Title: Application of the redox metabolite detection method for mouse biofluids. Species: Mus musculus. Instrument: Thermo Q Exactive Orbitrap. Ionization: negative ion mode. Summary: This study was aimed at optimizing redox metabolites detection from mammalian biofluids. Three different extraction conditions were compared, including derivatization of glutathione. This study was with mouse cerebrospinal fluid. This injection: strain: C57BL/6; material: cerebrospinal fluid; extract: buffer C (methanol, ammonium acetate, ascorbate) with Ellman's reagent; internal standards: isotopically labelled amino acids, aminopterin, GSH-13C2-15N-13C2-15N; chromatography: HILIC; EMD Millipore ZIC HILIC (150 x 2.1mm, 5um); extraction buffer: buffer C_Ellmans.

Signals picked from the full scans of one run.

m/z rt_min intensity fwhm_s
394.992 8.34 1.1e5 6
276.988 8.34 1.0e5 5
586.993 8.34 9.6e4 5
275.013 8.34 8.4e4 5
403.061 8.34 7.9e4 9
404.045 8.34 6.0e4 20
342.045 8.34 4.5e4 18
197.977 8.34 4.3e4 12
100.040 8.36 8.1e4 53
358.040 8.36 3.6e4 15
181.072 8.39 3.1e5 17
166.054 8.39 1.2e5 36
94.993 8.39 4.2e4 27
383.976 8.39 3.7e4 11
137.024 8.39 3.6e4 48
426.938 8.41 7.2e5 3
332.063 8.41 5.6e5 3
138.986 8.41 4.0e5 11
154.015 8.41 3.2e5 26
229.987 8.41 2.8e5 3
364.991 8.41 2.0e5 3
260.993 8.41 1.9e5 3
350.976 8.41 1.7e5 3
155.000 8.41 1.7e5 12
416.947 8.41 1.7e5 3
302.052 8.41 1.5e5 3
362.994 8.41 1.2e5 3
321.985 8.41 1.2e5 3
275.013 8.41 1.1e5 3
586.993 8.41 1.1e5 3
276.988 8.41 8.0e4 3
184.961 8.41 6.8e4 15
330.047 8.41 5.8e4 15
365.975 8.41 5.5e4 4
314.052 8.41 5.4e4 3
458.910 8.41 5.0e4 8
410.960 8.41 4.7e4 3
159.030 8.41 3.9e4 11
149.097 8.41 3.6e4 23
129.056 8.44 9.5e4 42
